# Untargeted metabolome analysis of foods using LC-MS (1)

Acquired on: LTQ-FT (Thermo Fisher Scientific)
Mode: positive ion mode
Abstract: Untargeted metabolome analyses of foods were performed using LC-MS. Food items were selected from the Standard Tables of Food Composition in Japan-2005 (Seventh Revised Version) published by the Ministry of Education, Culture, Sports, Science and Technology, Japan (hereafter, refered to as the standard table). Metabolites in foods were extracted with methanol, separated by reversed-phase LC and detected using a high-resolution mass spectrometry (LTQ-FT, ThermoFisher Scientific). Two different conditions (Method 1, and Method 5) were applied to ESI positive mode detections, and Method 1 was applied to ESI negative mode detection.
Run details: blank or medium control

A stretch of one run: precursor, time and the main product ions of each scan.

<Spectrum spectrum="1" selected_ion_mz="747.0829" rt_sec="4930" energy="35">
<mz>281.099 308.059 402.289 451.507 459.259 482.823 484.575 501.957 506.045 513.355 519.054 538.092 558.395 623.565 648.134 657.622 673.547 674.622 679.588 704.545 730.219</mz>
<height>23 20 38 74 40 99 72 53 100 24 33 25 61 41 11 89 54 13 95 14 72</height>
</Spectrum>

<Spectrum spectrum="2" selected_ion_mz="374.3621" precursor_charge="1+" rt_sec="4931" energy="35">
<mz>118.091 122.096 280.253 325.188 326.401 330.361 338.394 356.398 357.141</mz>
<height>1 3 1 2 100 3 3 70 2</height>
</Spectrum>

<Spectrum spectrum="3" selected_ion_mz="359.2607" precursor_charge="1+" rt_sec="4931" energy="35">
<mz>110.960 148.982 187.036 251.295 268.035 297.891 323.004 341.232 342.051</mz>
<height>3 2 5 13 3 1 2 100 6</height>
</Spectrum>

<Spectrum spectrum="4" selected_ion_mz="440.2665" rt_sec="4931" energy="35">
<mz>166.857 171.216 201.107 218.926 259.102 279.211 285.179 310.926 335.274 339.337 353.387 355.950 357.169 363.370 367.413 387.218 399.079 403.394 404.949 408.276 421.982 423.136</mz>
<height>14 5 31 4 14 32 20 7 5 8 44 18 27 32 13 17 37 14 74 49 100 12</height>
</Spectrum>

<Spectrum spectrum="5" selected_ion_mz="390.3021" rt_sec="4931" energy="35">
<mz>291.283 341.271 346.202 348.918 355.168 358.710 359.349 372.233 373.189</mz>
<height>1 100 1 1 8 7 6 5 3</height>
</Spectrum>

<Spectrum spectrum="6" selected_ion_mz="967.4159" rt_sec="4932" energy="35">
<mz>477.618</mz>
<height>100</height>
</Spectrum>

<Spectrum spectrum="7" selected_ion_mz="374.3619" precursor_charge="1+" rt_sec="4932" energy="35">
<mz>118.073 121.958 280.334 283.079 294.330 312.282 326.356 356.407 357.191</mz>
<height>2 2 2 1 3 3 100 59 3</height>
</Spectrum>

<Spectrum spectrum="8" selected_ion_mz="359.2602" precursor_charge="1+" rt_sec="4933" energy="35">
<mz>245.305 247.304 251.218 265.158 296.354 298.259 315.327 317.344 331.393 340.675 341.363 343.241 350.369</mz>
<height>1 3 20 10 1 1 2 1 1 17 100 1 2</height>
</Spectrum>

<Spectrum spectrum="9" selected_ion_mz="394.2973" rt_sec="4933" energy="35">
<mz>149.070 150.179 150.928 163.131 174.952 178.967 189.243 209.261 225.275 239.244 248.854 250.078 263.289 271.286 285.030 291.352 309.169 326.248 328.278 334.363 335.113 341.359 345.111 353.152 359.108 375.848 377.161 385.676</mz>
<height>17 5 4 6 12 4 8 9 10 4 5 6 4 27 10 10 8 11 30 5 11 100 14 11 7 75 8 8</height>
</Spectrum>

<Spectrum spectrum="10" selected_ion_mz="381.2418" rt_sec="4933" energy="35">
<mz>178.152 205.930 263.255 283.333 295.206 307.195 310.875 321.355 324.104 346.055 347.015 352.270 363.262 363.863</mz>
<height>8 12 2 1 1 5 5 3 5 2 1 3 100 4</height>
</Spectrum>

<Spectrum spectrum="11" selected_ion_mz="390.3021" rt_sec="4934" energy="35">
<mz>165.150 323.374 326.372 341.246 344.345 355.265 359.081 372.221 373.212</mz>
<height>1 2 1 100 2 5 10 4 2</height>
</Spectrum>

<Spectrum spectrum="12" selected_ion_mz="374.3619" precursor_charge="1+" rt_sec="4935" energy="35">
<mz>122.070 155.184 166.047 173.982 196.996 199.115 200.856 207.063 211.035 235.262 249.236 253.167 259.248 262.289 266.061 275.239 282.243 284.338 289.346 292.898 307.146 325.008 330.301 333.373 339.154 340.237 342.090 342.950</mz>
<height>100 23 37 36 41 36 19 24 65 56 20 44 25 26 58 30 49 25 63 39 18 75 41 27 27 30 67 37</height>
</Spectrum>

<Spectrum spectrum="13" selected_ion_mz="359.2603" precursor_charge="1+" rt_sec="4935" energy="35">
<mz>118.971 132.879 183.166 233.031 251.304 265.224 299.212 315.295 317.996 323.354 324.219 339.396 341.267 349.670</mz>
<height>1 1 1 2 14 7 3 3 2 3 1 2 100 3</height>
</Spectrum>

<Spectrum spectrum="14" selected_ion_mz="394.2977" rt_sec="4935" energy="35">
<mz>133.175 146.072 175.032 187.825 215.032 237.212 243.121 251.223 252.930 257.217 266.292 271.158 316.054 318.310 329.073 334.896 339.895 341.258 345.262 352.882 358.308 359.309 376.270 377.207 385.011</mz>
<height>3 11 2 8 4 6 15 4 3 8 12 27 3 7 6 15 5 100 11 15 8 14 57 28 22</height>
</Spectrum>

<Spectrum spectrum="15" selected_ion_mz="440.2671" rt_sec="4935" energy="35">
<mz>144.940 161.164 179.055 183.047 201.080 207.252 219.044 251.226 279.146 281.337 286.885 351.811 369.976 380.082 386.960 404.270 406.429 408.888 422.176 423.224</mz>
<height>3 15 5 15 27 6 21 11 9 2 12 9 23 12 40 9 10 17 100 4</height>
</Spectrum>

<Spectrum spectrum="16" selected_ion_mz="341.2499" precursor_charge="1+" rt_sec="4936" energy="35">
<mz>135.034 147.031 161.976 174.031 175.005 185.214 217.148 246.267 247.249 248.036 274.323 275.298 279.228 285.143 288.704 293.112 306.221 307.185 311.145 323.324 324.249 325.002</mz>
<height>2 2 2 1 1 1 1 2 5 3 1 1 2 1 1 21 2 1 5 28 100 1</height>
</Spectrum>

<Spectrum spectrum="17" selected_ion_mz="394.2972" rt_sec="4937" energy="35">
<mz>125.091 176.172 217.191 243.172 285.078 338.050 341.283 358.275 377.210</mz>
<height>44 7 56 34 14 9 100 6 41</height>
</Spectrum>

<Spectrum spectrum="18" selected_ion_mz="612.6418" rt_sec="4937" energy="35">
<mz>248.055 251.120 340.696 355.207 356.871 370.074 373.389 376.320 411.288 532.381 538.422 548.882 550.325 553.137 558.279 563.931 576.188 577.049 588.846 594.867 595.680 602.274 608.293</mz>
<height>2 5 14 7 9 2 4 4 5 10 4 10 2 17 2 7 3 11 3 100 1 7 3</height>
</Spectrum>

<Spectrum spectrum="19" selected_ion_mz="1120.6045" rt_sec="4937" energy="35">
<mz>642.472 812.140 899.589 970.163 989.940</mz>
<height>56 100 53 70 70</height>
</Spectrum>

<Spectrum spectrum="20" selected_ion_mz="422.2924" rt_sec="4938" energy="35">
<mz>166.945 173.134 181.207 197.031 222.774 245.160 273.020 276.870 285.129 311.279 313.316 315.255 337.311 351.307 355.152 357.276 359.152 373.126 374.352 378.438 383.872 386.275 386.959 391.197 403.813 404.782 408.317 412.827</mz>
<height>14 11 16 22 38 13 10 24 29 13 31 13 41 21 25 47 24 13 13 9 8 35 24 100 37 94 23 9</height>
</Spectrum>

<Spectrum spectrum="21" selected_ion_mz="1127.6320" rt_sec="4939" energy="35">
<mz>1098.567 1103.582 1109.085</mz>
<height>76 99 100</height>
</Spectrum>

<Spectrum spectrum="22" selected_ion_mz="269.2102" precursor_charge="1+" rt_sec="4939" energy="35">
<mz>94.886 109.071 123.064 135.104 149.052 154.911 168.995 175.104 185.157 187.032 191.219 193.096 194.926 197.145 205.217 208.261 209.178 211.165 212.963 215.228 223.098 225.108 227.090 231.087 233.158 237.034 241.183 251.166</mz>
<height>7 2 3 2 2 3 11 3 3 3 2 4 8 5 2 3 7 5 7 5 2 5 3 4 9 5 4 100</height>
</Spectrum>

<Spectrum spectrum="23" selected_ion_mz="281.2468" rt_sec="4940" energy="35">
<mz>95.007 133.107 135.154 138.843 150.947 162.980 165.044 169.041 175.220 183.134 189.065 193.222 194.961 197.171 199.203 203.020 205.242 219.250 222.940 225.186 239.209 243.071 245.165 248.897 250.245 263.172 265.034 266.108</mz>
<height>5 5 4 4 7 5 4 4 3 9 3 2 3 7 13 3 3 4 5 9 18 3 47 8 6 100 45 11</height>
</Spectrum>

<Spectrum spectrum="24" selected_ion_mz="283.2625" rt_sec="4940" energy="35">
<mz>95.090 100.997 109.081 115.064 120.000 120.968 123.117 134.996 137.051 138.998 154.879 163.163 165.026 169.081 181.064 191.168 197.071 205.151 207.052 213.109 219.221 224.977 237.060 241.228 247.168 265.143 265.897 267.030</mz>
<height>2 3 6 2 2 5 4 5 5 4 2 5 6 4 3 2 3 4 3 8 3 6 4 10 32 100 2 5</height>
</Spectrum>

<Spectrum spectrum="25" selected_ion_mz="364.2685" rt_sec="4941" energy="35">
<mz>106.996 129.014 137.008 139.041 150.891 161.124 165.044 176.910 178.835 192.936 203.099 219.163 224.252 237.144 269.036 278.771 301.307 304.718 320.963 322.064 326.001 328.183 328.841 344.952 346.347 347.016 352.732 355.339</mz>
<height>12 3 9 12 4 7 8 4 14 5 3 34 6 12 5 4 7 4 3 6 10 13 23 11 100 14 15 4</height>
</Spectrum>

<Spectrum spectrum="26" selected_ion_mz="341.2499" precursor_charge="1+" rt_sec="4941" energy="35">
<mz>108.893 247.206 294.104 307.292 325.209</mz>
<height>1 1 1 5 100</height>
</Spectrum>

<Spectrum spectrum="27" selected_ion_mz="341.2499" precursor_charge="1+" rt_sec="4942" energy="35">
<mz>106.865 122.059 135.950 147.191 149.051 157.061 161.069 170.220 175.196 175.993 177.206 189.005 192.065 212.201 214.144 232.169 246.281 275.206 286.149 293.192 300.243 305.213 306.162 307.007 311.179 323.339 324.286 325.096</mz>
<height>1 2 2 1 2 1 3 2 2 1 2 1 1 2 1 1 2 2 2 16 3 2 2 2 5 24 100 2</height>
</Spectrum>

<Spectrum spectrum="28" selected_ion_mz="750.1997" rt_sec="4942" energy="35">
<mz>376.397 452.528 577.505 650.113 662.080 709.502 714.219 727.142 731.822 732.452</mz>
<height>78 16 38 20 44 11 25 100 47 85</height>
</Spectrum>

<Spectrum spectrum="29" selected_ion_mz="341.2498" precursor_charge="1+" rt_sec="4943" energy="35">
<mz>135.012 147.044 149.110 151.114 161.095 173.174 175.185 187.181 189.008 217.168 231.113 245.179 247.212 294.970 299.338 305.369 323.242</mz>
<height>3 1 2 1 2 2 1 1 2 1 2 1 6 2 2 4 100</height>
</Spectrum>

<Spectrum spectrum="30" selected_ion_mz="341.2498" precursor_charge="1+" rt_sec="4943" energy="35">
<mz>247.268 282.936 294.265 302.053 307.298 312.238 323.900 325.235</mz>
<height>3 1 2 1 7 2 2 100</height>
</Spectrum>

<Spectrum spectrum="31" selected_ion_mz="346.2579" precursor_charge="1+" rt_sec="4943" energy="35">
<mz>109.134 118.841 121.048 150.985 161.106 166.945 169.019 171.134 198.985 211.215 233.176 235.124 237.108 249.241 251.181 270.749 275.179 279.330 293.260 301.249 304.980 305.792 309.834 310.831 314.827 327.285 328.211 329.135</mz>
<height>12 6 6 8 5 9 7 10 7 11 5 13 9 15 11 5 35 19 8 6 10 7 23 67 8 14 100 53</height>
</Spectrum>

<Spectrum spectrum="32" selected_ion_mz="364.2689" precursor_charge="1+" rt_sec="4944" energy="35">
<mz>126.882 133.156 136.907 139.093 157.063 165.139 165.981 191.210 197.137 201.239 209.233 225.049 237.163 275.086 279.134 299.337 304.290 306.243 309.322 316.694 319.023 323.201 329.008 338.824 339.815 346.303 347.256 350.281</mz>
<height>14 16 17 37 8 10 12 24 12 15 20 8 40 40 14 25 10 8 9 13 11 33 58 8 22 100 68 12</height>
</Spectrum>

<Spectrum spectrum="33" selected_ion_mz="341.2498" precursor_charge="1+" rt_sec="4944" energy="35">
<mz>121.017 122.109 161.164 163.196 180.970 188.912 194.153 202.194 203.121 233.186 243.202 246.312 248.213 259.117 260.224 279.167 293.060 306.188 306.994 311.111 324.315 325.260</mz>
<height>4 2 1 3 2 1 2 1 1 1 1 1 7 4 2 1 19 10 2 12 100 4</height>
</Spectrum>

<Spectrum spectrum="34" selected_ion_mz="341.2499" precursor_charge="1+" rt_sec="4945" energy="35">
<mz>120.945 134.945 160.980 175.124 189.142 217.136 231.038 245.187 247.245 287.203 299.313 305.142 323.232</mz>
<height>2 2 2 1 2 3 1 3 5 1 1 2 100</height>
</Spectrum>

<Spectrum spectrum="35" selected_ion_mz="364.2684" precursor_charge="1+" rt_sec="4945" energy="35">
<mz>113.108 127.027 147.109 148.080 153.151 154.996 165.055 199.038 201.106 215.253 219.023 229.026 237.036 248.040 277.180 278.783 293.213 297.086 300.921 304.013 314.846 319.685 323.722 328.982 336.394 346.217 347.061 354.971</mz>
<height>8 9 8 7 17 23 20 11 12 16 9 11 10 29 24 10 6 18 6 16 14 13 33 28 20 100 26 7</height>
</Spectrum>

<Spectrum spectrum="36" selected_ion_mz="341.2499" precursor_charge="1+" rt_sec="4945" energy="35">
<mz>307.240 325.232</mz>
<height>7 100</height>
</Spectrum>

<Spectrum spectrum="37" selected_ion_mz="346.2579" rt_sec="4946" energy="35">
<mz>110.964 126.951 139.070 149.134 150.983 154.978 164.875 186.946 195.249 213.218 227.979 237.133 239.176 241.251 251.077 253.038 256.850 267.195 275.153 293.188 296.961 310.127 310.795 315.309 325.838 327.789 328.662 329.318</mz>
<height>19 18 11 28 18 12 19 21 7 18 9 10 16 29 12 15 9 9 73 95 15 24 35 23 20 28 100 29</height>
</Spectrum>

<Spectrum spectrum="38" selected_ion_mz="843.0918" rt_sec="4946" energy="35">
<mz>423.881 555.175 712.991 728.373 736.960 740.140 795.398 805.661 806.300 822.133 823.244 825.865</mz>
<height>19 78 31 10 19 61 100 57 77 15 87 6</height>
</Spectrum>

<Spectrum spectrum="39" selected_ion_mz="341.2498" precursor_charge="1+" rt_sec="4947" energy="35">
<mz>120.896 135.141 147.062 149.172 161.011 175.145 202.988 217.206 245.184 247.197 299.196 305.197 323.270</mz>
<height>2 1 2 1 2 1 1 2 2 4 2 3 100</height>
</Spectrum>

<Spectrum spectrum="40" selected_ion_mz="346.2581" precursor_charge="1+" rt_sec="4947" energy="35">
<mz>126.982 140.946 149.016 158.967 169.120 172.050 177.079 208.019 213.228 214.954 223.129 227.192 235.165 241.203 248.244 249.302 251.124 253.205 261.116 275.220 283.079 297.931 299.321 304.844 315.222 328.105 329.044 337.794</mz>
<height>6 33 13 6 14 7 7 8 9 8 11 9 28 35 14 6 18 24 10 38 10 7 9 14 14 100 45 14</height>
</Spectrum>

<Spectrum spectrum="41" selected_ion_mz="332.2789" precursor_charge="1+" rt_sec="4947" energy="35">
<mz>109.028 114.914 120.996 131.015 147.082 153.156 187.179 202.079 203.016 209.146 210.855 220.253 229.148 232.195 238.953 241.085 254.026 256.023 269.312 275.214 279.120 283.229 289.019 290.947 296.858 300.937 313.898 314.880</mz>
<height>3 3 4 11 20 13 4 6 19 5 5 8 10 7 33 5 6 4 4 7 50 6 7 26 5 10 32 100</height>
</Spectrum>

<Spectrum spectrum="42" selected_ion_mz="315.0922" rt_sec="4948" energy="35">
<mz>141.085 142.997 147.159 167.050 172.865 183.191 184.823 202.193 206.932 216.979 225.216 237.257 242.931 244.250 257.154 261.270 269.090 270.948 273.320 274.050 279.324 283.145 284.026 296.360 297.185 298.119</mz>
<height>3 1 2 2 2 2 1 2 2 1 5 1 2 6 2 2 1 3 2 6 2 5 2 20 100 17</height>
</Spectrum>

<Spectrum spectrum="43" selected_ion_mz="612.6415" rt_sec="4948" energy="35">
<mz>319.251 329.316 337.389 353.339 357.402 531.553 540.629 545.640 551.200 554.305 563.320 566.106 571.343 577.286 580.029 580.765 588.792 594.576 595.253 596.308 597.545</mz>
<height>29 24 37 5 15 7 20 8 19 21 6 17 7 79 17 25 13 100 53 17 20</height>
</Spectrum>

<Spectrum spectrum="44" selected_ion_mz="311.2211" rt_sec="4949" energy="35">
<mz>123.141 127.022 167.060 169.115 182.996 195.104 197.133 211.135 222.805 225.251 237.134 238.935 247.268 253.102 267.041 270.301 275.258 283.191 293.132 293.792</mz>
<height>3 1 1 1 2 1 2 2 1 2 2 2 2 7 2 1 16 2 100 1</height>
</Spectrum>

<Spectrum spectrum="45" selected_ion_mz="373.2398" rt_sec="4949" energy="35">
<mz>111.002 135.104 151.150 172.811 185.152 199.184 211.098 224.078 225.086 235.105 258.189 261.238 269.216 278.278 279.333 281.229 282.784 289.208 310.140 313.110 315.090 319.255 337.103 339.045 342.384 353.266 355.388</mz>
<height>4 3 12 5 7 1 2 14 9 2 4 16 4 4 55 9 7 3 2 8 5 1 14 13 2 6 100</height>
</Spectrum>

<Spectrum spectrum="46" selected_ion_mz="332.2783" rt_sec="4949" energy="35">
<mz>105.118 122.910 146.178 148.872 169.164 174.070 176.990 183.169 217.151 223.098 233.255 253.104 257.958 265.305 274.213 279.241 282.146 283.194 285.855 291.212 297.224 304.013 309.733 313.954 315.158</mz>
<height>4 12 10 4 17 17 11 8 14 6 7 14 12 32 3 53 13 41 7 11 11 5 9 38 100</height>
</Spectrum>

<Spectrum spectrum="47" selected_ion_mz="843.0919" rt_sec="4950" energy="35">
<mz>442.817 571.082 613.184 629.235 640.405 649.394 723.296 760.120 812.506 824.592 825.278 841.573</mz>
<height>41 13 17 4 27 13 42 9 38 100 35 23</height>
</Spectrum>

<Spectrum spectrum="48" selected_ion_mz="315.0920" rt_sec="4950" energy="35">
<mz>129.004 154.032 156.077 183.992 213.040 214.760 223.185 229.000 251.240 255.251 265.172 266.330 269.302 270.094 272.775 279.080 283.200 288.182 295.209 297.220 297.891</mz>
<height>1 3 2 3 2 1 3 2 3 3 2 4 6 4 5 10 1 6 4 100 8</height>
</Spectrum>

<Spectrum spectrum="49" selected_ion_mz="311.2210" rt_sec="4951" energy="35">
<mz>94.962 178.939 183.063 195.197 219.157 225.117 229.265 237.123 239.136 251.087 253.103 265.256 267.260 275.285 291.061 293.136 294.294</mz>
<height>1 1 3 1 1 3 1 1 2 2 7 3 1 16 1 100 2</height>
</Spectrum>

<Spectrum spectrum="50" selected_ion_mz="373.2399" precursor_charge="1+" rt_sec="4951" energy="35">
<mz>143.025 146.970 157.116 161.006 169.064 173.085 197.065 201.197 203.130 215.178 229.218 230.143 232.793 243.077 257.155 261.283 265.186 269.313 273.278 279.332 281.217 295.769 302.692 311.179 313.083 322.103 341.932 355.288</mz>
<height>2 6 12 7 4 5 2 2 5 6 3 3 2 2 3 8 10 3 4 51 14 2 5 4 5 2 3 100</height>
</Spectrum>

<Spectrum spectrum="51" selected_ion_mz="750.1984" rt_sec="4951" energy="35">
<mz>344.682 421.288 536.658 598.210 654.894 704.084 716.761 731.008</mz>
<height>29 43 14 14 100 84 52 35</height>
</Spectrum>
